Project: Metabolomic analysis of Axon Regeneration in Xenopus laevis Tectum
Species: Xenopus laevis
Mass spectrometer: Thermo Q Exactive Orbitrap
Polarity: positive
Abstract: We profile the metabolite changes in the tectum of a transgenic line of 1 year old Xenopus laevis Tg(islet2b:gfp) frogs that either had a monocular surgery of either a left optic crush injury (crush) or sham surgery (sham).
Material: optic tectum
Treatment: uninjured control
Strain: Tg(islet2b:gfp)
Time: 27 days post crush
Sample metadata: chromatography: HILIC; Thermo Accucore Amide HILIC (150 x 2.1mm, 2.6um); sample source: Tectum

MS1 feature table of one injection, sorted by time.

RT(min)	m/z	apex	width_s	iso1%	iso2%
0.97	111.092	3.1e5	4	-	-
0.97	532.382	3.1e5	4	35	-
0.97	327.073	3.0e5	4	-	-
0.97	675.326	3.0e5	4	37	-
0.97	483.247	3.0e5	4	-	-
0.97	116.107	3.0e5	4	-	-
0.97	468.388	3.0e5	4	23	-
0.97	195.122	3.0e5	4	-	-
0.97	172.980	2.9e5	4	-	-
0.97	533.344	2.9e5	4	-	-
0.97	424.362	2.9e5	4	32	-
0.97	233.078	2.9e5	4	-	-
0.97	527.274	2.9e5	4	35	29
0.97	465.260	2.9e5	4	-	-
0.97	512.415	2.9e5	4	-	-
0.97	118.123	2.9e5	4	-	-
0.97	489.318	2.9e5	4	-	-
0.97	415.281	2.8e5	4	-	-
0.97	186.185	2.8e5	4	-	-
0.97	251.185	2.8e5	4	-	-
0.97	503.354	2.8e5	4	26	-
0.97	228.232	2.8e5	4	-	-
0.97	867.524	2.8e5	4	47	-
0.97	330.315	2.7e5	4	-	-
0.97	155.144	2.7e5	4	-	-
0.97	517.370	2.7e5	4	27	-
0.97	440.357	2.6e5	4	-	-
0.97	476.305	2.6e5	4	-	-
0.97	461.287	2.6e5	4	-	-
0.97	499.221	2.6e5	4	-	-
0.97	484.383	2.6e5	4	-	-
0.97	357.260	2.5e5	4	-	-
0.97	542.425	2.5e5	4	-	-
0.97	563.355	2.5e5	4	46	-
0.97	635.412	2.5e5	4	-	-
0.97	505.313	2.5e5	4	-	-
0.97	245.110	2.5e5	4	-	-
0.97	522.318	2.5e5	4	31	-
0.97	380.336	2.5e5	4	-	-
0.97	200.201	2.5e5	5	-	-
0.97	280.299	2.5e5	4	-	-
0.97	396.331	2.4e5	4	-	-
0.97	437.235	2.4e5	4	-	-
0.97	479.358	2.4e5	4	-	-
0.97	431.276	2.4e5	4	-	-
0.97	581.365	2.4e5	4	34	-
0.97	457.276	2.4e5	4	-	-
0.97	221.074	2.4e5	4	-	-
0.97	575.412	2.4e5	4	-	-
0.97	497.235	2.4e5	4	-	-
0.97	302.284	2.4e5	4	-	-
0.97	610.370	2.3e5	4	-	-
0.97	566.344	2.3e5	4	-	-
0.97	571.300	2.2e5	4	33	-
0.97	366.291	2.2e5	4	-	-
0.97	144.138	2.2e5	6	-	-
0.97	272.294	2.2e5	4	-	-
0.97	445.292	2.2e5	4	-	-
0.97	405.260	2.2e5	4	-	-
0.97	620.435	2.2e5	4	-	-
0.97	214.216	2.1e5	5	-	-
0.97	305.167	2.1e5	4	-	-
0.97	212.149	2.1e5	4	-	-
0.97	520.332	2.1e5	4	-	-
0.97	719.352	2.1e5	4	-	-
0.97	577.370	2.1e5	4	-	-
0.97	366.321	2.1e5	4	-	-
0.97	439.221	2.1e5	4	-	-
0.97	489.339	2.1e5	4	-	-
0.97	254.284	2.1e5	8	-	-
0.97	313.321	2.1e5	4	-	-
0.97	417.261	2.0e5	4	-	-
0.97	240.967	2.0e5	4	-	-
0.97	376.258	2.0e5	4	-	-
0.97	659.582	2.0e5	4	40	-
0.97	123.079	2.0e5	4	-	-
0.97	368.424	1.9e5	4	-	-
0.97	91.055	1.9e5	4	-	-
0.97	625.391	1.9e5	4	-	-
0.97	477.343	1.9e5	4	-	-
0.97	729.417	1.9e5	4	-	-
0.97	331.208	1.9e5	4	-	-
0.97	81.045	1.9e5	4	-	-
0.97	156.042	1.9e5	6	-	-
0.97	242.247	1.9e5	4	-	-
0.97	415.211	1.9e5	4	-	-
0.97	371.092	1.9e5	4	-	-
0.97	528.409	1.8e5	4	-	-
0.97	258.279	1.8e5	4	-	-
0.97	299.305	1.8e5	4	-	-
0.97	352.305	1.8e5	4	-	-
0.97	338.260	1.8e5	4	-	-
0.97	202.180	1.7e5	5	-	-
0.97	444.331	1.7e5	4	-	-
0.97	271.274	1.7e5	4	-	-
0.97	285.290	1.7e5	4	-	-
0.97	374.341	1.7e5	4	-	-
0.97	615.326	1.7e5	4	-	-
0.97	312.362	1.6e5	4	-	-
0.97	355.281	1.6e5	4	-	-
0.97	308.027	1.6e5	5	-	-
0.97	270.315	1.6e5	4	-	-
0.97	549.339	1.6e5	4	-	-
0.97	206.078	1.6e5	8	-	-
0.97	226.951	1.6e5	5	-	-
0.97	664.462	1.6e5	4	-	-
0.97	172.079	1.5e5	4	-	-
0.97	213.138	1.5e5	4	-	-
0.97	679.438	1.5e5	5	-	-
0.97	516.295	1.5e5	4	-	-
0.97	114.128	1.5e5	13	-	-
0.97	607.380	1.5e5	4	50	-
0.97	250.118	1.5e5	4	-	-
0.97	561.396	1.5e5	4	-	-
0.97	95.061	1.5e5	4	-	-
0.97	127.123	1.4e5	4	-	-
0.97	449.348	1.4e5	4	-	-
0.97	763.378	1.4e5	4	-	-
0.97	452.321	1.4e5	4	-	-
0.97	478.292	1.4e5	4	-	-
0.97	698.422	1.4e5	4	-	-
0.97	680.479	1.4e5	4	-	-
0.97	547.380	1.4e5	4	-	-
0.97	228.195	1.4e5	4	-	-
0.97	100.112	1.4e5	4	-	-
0.97	619.438	1.4e5	4	-	-
0.97	481.261	1.3e5	4	-	-
0.97	401.265	1.3e5	4	-	-
0.97	285.328	1.3e5	4	-	-
0.97	387.250	1.3e5	4	-	-
0.97	130.159	1.3e5	4	-	-
0.97	182.190	1.3e5	4	-	-
0.97	316.320	1.3e5	13	-	-
0.97	281.110	1.3e5	8	-	-
0.97	289.141	1.3e5	5	-	-
0.97	429.372	1.2e5	4	-	-
0.97	165.048	1.2e5	4	-	-
0.97	373.234	1.2e5	4	-	-
0.97	545.245	1.2e5	4	-	-
0.97	310.273	1.2e5	8	-	-
1.04	398.240	1.1e6	7	17	-
1.04	453.166	1.1e6	7	28	-
1.04	443.333	7.7e5	3	-	-
1.04	299.120	6.5e5	8	-	-
1.04	421.316	6.3e5	7	20	-
1.04	414.214	5.7e5	8	-	-
1.04	460.268	5.6e5	8	34	-
1.04	553.311	4.6e5	3	29	16
1.04	415.302	4.6e5	8	-	-
1.04	547.359	4.6e5	3	24	-
1.04	321.130	4.3e5	3	-	-
1.04	503.333	4.2e5	3	32	-
1.04	597.338	4.2e5	8	37	-
1.04	301.328	3.7e5	8	-	-
1.04	394.351	3.7e5	7	-	-
1.04	631.299	3.7e5	3	-	-
1.04	587.273	3.6e5	3	30	-
1.04	312.289	3.6e5	8	-	-
1.04	318.278	3.5e5	8	-	-
1.04	641.364	3.5e5	8	36	-
1.04	409.182	3.5e5	8	-	-
1.04	399.307	3.4e5	8	-	-
1.04	591.385	3.3e5	8	37	-
1.04	95.061	3.2e5	3	-	-
1.04	509.286	3.0e5	3	-	-
1.04	519.327	2.8e5	3	-	-
1.04	401.286	2.7e5	8	-	-
1.04	459.306	2.7e5	3	30	-
1.04	675.325	2.7e5	3	37	43
1.04	327.072	2.6e5	7	-	-
1.04	121.016	2.5e5	3	-	-
1.04	543.247	2.5e5	8	35	-
1.04	489.317	2.4e5	3	-	-
1.04	563.353	2.4e5	3	-	-
1.04	479.357	2.4e5	3	22	-
1.04	635.410	2.3e5	3	38	-
1.04	475.301	2.3e5	3	-	-
1.04	685.390	2.2e5	3	43	-
1.04	505.312	2.2e5	3	-	-
1.04	533.343	2.1e5	9	-	-
1.04	607.379	2.1e5	3	51	-
1.04	371.276	2.1e5	8	-	-
1.04	461.286	2.0e5	3	-	-
1.04	465.260	1.9e5	3	-	-
1.04	284.337	1.8e5	14	-	-
1.04	577.369	1.8e5	7	-	-
1.04	87.092	1.7e5	7	-	-
1.04	729.416	1.6e5	3	-	-
1.04	549.338	1.6e5	3	-	-
1.04	679.437	1.5e5	3	-	-
1.04	633.295	1.5e5	4	-	-
1.04	319.294	1.5e5	8	-	-
1.04	457.276	1.5e5	7	-	-
1.04	352.304	1.5e5	3	-	-
1.04	302.283	1.5e5	8	-	-
1.04	621.395	1.3e5	10	-	-
1.04	285.327	1.3e5	8	-	-
1.06	123.055	1.1e6	4	-	-
1.06	526.430	9.9e5	4	30	-
1.06	570.456	7.5e5	4	26	-
1.06	388.253	7.4e5	8	14	-
1.06	353.144	7.2e5	8	28	-
1.06	498.398	7.2e5	4	25	-
1.06	482.404	6.9e5	7	34	-
1.06	487.359	6.8e5	4	-	-
1.06	614.482	6.7e5	4	30	-
1.06	437.192	5.9e5	7	22	-
1.06	349.182	5.8e5	8	-	-
1.06	132.003	5.5e5	8	-	-
1.06	542.424	5.3e5	4	25	-
1.06	576.408	5.3e5	8	49	-
1.06	432.279	5.3e5	8	17	-
1.06	346.309	5.2e5	8	-	-
1.06	620.434	4.9e5	8	33	-
1.06	556.440	4.9e5	4	50	-
1.06	532.382	4.8e5	8	33	-
1.06	393.208	4.8e5	8	17	-
1.06	459.327	4.8e5	4	20	-
1.06	512.414	4.6e5	7	28	-
1.06	531.385	4.6e5	4	-	-
1.06	438.377	4.6e5	8	-	-
1.06	454.372	4.5e5	8	31	-
1.06	493.312	4.5e5	7	-	-
1.06	473.343	4.3e5	4	30	-
1.06	566.343	4.3e5	4	23	32
1.06	429.317	4.2e5	7	-	-
1.06	610.370	4.1e5	8	36	27
1.06	476.305	4.1e5	8	23	-
1.06	658.508	4.1e5	4	27	-
1.06	468.388	4.0e5	7	25	-
1.06	664.460	4.0e5	4	33	-
1.06	528.409	3.9e5	7	49	-
1.06	586.450	3.9e5	4	31	-
1.06	488.356	3.9e5	8	45	-
1.06	483.164	3.8e5	8	-	-
1.06	434.311	3.8e5	7	29	-
1.06	484.383	3.7e5	8	25	-
1.06	473.263	3.6e5	8	35	-
1.06	654.396	3.6e5	4	-	-
1.06	399.249	3.6e5	8	24	-
1.06	437.234	3.5e5	4	-	-
1.06	630.477	3.4e5	4	27	-
1.06	659.581	3.2e5	8	56	-
1.06	520.331	3.2e5	4	-	-
1.06	445.312	3.1e5	7	22	-
1.06	600.466	3.1e5	4	31	-
1.06	575.411	3.1e5	4	-	-
1.06	503.353	3.0e5	4	22	-
1.06	326.377	3.0e5	8	-	-
1.06	537.338	3.0e5	8	38	-
1.06	517.369	3.0e5	7	27	-
1.06	527.273	2.9e5	4	27	32
1.06	449.286	2.9e5	8	-	-
1.06	146.018	2.8e5	4	-	-
1.06	572.435	2.8e5	4	35	-
1.06	440.357	2.8e5	8	-	-
1.06	698.533	2.7e5	4	53	-
1.06	625.390	2.6e5	4	-	-
1.06	337.145	2.6e5	8	-	-
1.06	581.364	2.5e5	8	33	-
1.06	196.205	2.5e5	4	-	-
1.06	591.405	2.5e5	4	-	-
1.06	522.317	2.5e5	8	-	-
1.06	698.422	2.4e5	8	-	-
1.06	616.461	2.4e5	4	-	-
1.06	571.299	2.4e5	4	-	-
1.06	277.113	2.3e5	8	-	-
1.06	489.338	2.2e5	4	38	-
1.06	674.502	2.2e5	4	-	-
1.06	547.380	2.1e5	4	51	-
1.06	483.247	2.0e5	8	30	33
1.06	385.291	2.0e5	4	-	-
1.06	421.231	2.0e5	7	-	-
1.06	708.487	1.9e5	8	63	-
1.06	867.523	1.9e5	6	57	-
1.06	564.357	1.8e5	8	-	-
1.06	644.492	1.8e5	7	-	-
1.06	533.364	1.8e5	4	-	-
1.06	342.101	1.8e5	8	-	-
1.06	619.437	1.8e5	4	-	-
1.06	742.448	1.8e5	4	40	-
1.06	615.325	1.7e5	4	27	-
1.06	396.331	1.7e5	8	-	-
1.06	721.504	1.6e5	4	43	-
1.06	702.534	1.6e5	8	44	-
1.06	481.260	1.6e5	7	-	-
1.06	680.478	1.6e5	8	-	-
1.06	547.278	1.6e5	7	-	-
1.06	561.395	1.5e5	8	-	-
1.06	659.351	1.5e5	4	-	-
1.06	449.347	1.5e5	7	-	-
1.06	405.260	1.5e5	8	-	-
1.06	444.330	1.5e5	8	46	-
1.06	182.190	1.5e5	4	-	-
1.06	635.432	1.4e5	6	-	-
1.06	525.286	1.4e5	7	-	-
1.06	663.463	1.3e5	4	-	-
1.06	669.416	1.3e5	5	-	-
1.06	199.101	1.3e5	8	-	-
1.06	649.447	1.2e5	5	-	-
1.06	546.398	1.2e5	4	-	-
1.06	239.123	1.2e5	8	-	-
1.06	540.445	1.2e5	4	-	-
1.11	279.092	1.2e6	8	19	-
1.11	88.112	1.1e6	4	-	-
1.11	360.361	8.3e5	8	25	-
1.11	233.201	5.8e5	8	18	-
1.11	220.090	5.5e5	7	-	-
1.11	263.088	5.4e5	8	-	-
1.11	179.063	5.2e5	4	-	-
1.11	144.982	4.9e5	5	-	-
1.11	207.075	4.6e5	4	-	-
1.11	118.086	4.4e5	5	-	-
1.11	296.294	4.0e5	5	18	-
1.11	95.061	4.0e5	4	-	-
1.11	365.156	3.8e5	5	-	-
1.11	228.268	3.8e5	5	-	-
1.11	81.045	3.5e5	4	-	-
1.11	219.095	3.2e5	4	-	-
1.11	173.107	3.2e5	5	-	-
1.11	139.123	3.2e5	5	-	-
1.11	111.092	3.1e5	4	-	-
1.11	123.079	2.8e5	5	-	-
1.11	270.278	2.6e5	5	-	-
1.11	125.107	2.6e5	8	-	-
1.11	87.100	2.4e5	6	-	-
1.11	90.977	2.4e5	4	-	-
1.11	208.117	2.3e5	8	-	-
1.11	301.074	2.1e5	4	-	-
1.11	348.325	2.1e5	8	-	-
1.11	146.980	2.0e5	5	-	-
1.11	119.118	2.0e5	4	-	-
1.11	320.294	1.8e5	5	-	-
1.11	100.112	1.8e5	5	-	-
1.11	220.079	1.8e5	8	-	-
1.11	164.040	1.7e5	4	-	-
1.11	132.102	1.7e5	7	-	-
1.11	719.351	1.6e5	9	-	-
1.11	116.107	1.6e5	5	-	-
1.11	158.154	1.6e5	8	-	-
1.11	445.291	1.6e5	9	-	-
1.11	330.315	1.5e5	5	-	-
1.11	172.169	1.5e5	5	-	-
1.11	380.336	1.5e5	8	-	-
1.11	121.974	1.5e5	5	-	-
1.11	347.313	1.5e5	8	-	-
1.11	431.276	1.4e5	5	-	-
1.11	186.185	1.4e5	4	-	-
1.11	118.123	1.3e5	5	-	-
1.11	357.260	1.3e5	5	-	-
1.11	477.342	1.2e5	8	-	-
1.11	429.371	1.2e5	7	-	-
1.13	256.175	8.8e5	4	-	-
1.13	305.156	7.4e5	5	12	-
1.13	318.291	6.3e5	5	-	-
1.13	277.104	6.2e5	4	-	-
1.13	344.227	5.2e5	8	-	-
1.13	212.149	4.4e5	4	-	-
1.13	273.166	3.1e5	8	-	-
1.13	195.122	3.1e5	4	-	-
1.13	314.304	3.0e5	5	-	-
1.13	410.346	2.7e5	8	-	-
1.13	424.362	2.3e5	8	-	-
1.13	233.078	2.3e5	4	-	-
1.13	453.208	2.3e5	5	-	-
1.13	239.148	2.2e5	4	-	-
1.13	268.211	2.1e5	8	-	-
1.13	320.288	2.1e5	5	-	-
1.13	141.138	2.0e5	8	-	-
1.13	313.320	1.9e5	5	-	-
1.13	242.284	1.8e5	5	-	-
1.13	153.138	1.7e5	4	-	-
1.13	231.127	1.6e5	5	-	-
1.13	366.291	1.6e5	8	-	-
1.13	366.320	1.5e5	8	-	-
1.13	173.078	1.5e5	5	-	-
1.13	478.291	1.5e5	8	-	-
1.13	497.234	1.3e5	5	-	-
1.13	368.424	1.3e5	5	-	-
1.13	81.988	1.3e5	5	-	-
1.13	285.289	1.3e5	5	-	-
1.13	494.315	1.3e5	4	-	-
1.27	398.241	1.1e6	4	16	-
1.27	321.130	1.1e6	4	-	-
1.27	144.982	1.0e6	4	-	-
1.27	212.149	1.0e6	4	-	-
1.27	195.122	1.0e6	4	-	-
1.27	346.310	1.0e6	4	22	-
1.27	118.086	9.6e5	4	-	-
1.27	430.242	9.5e5	4	21	80
1.27	353.144	9.4e5	4	27	-
1.27	220.090	8.8e5	4	-	-
1.27	111.092	8.8e5	4	-	-
1.27	139.123	8.6e5	4	-	-
1.27	81.045	8.5e5	4	-	-
1.27	296.294	8.3e5	4	19	-
1.27	349.182	8.3e5	4	16	-
1.27	233.078	8.2e5	4	-	-
1.27	228.268	8.1e5	4	13	-
1.27	421.316	7.9e5	4	28	-
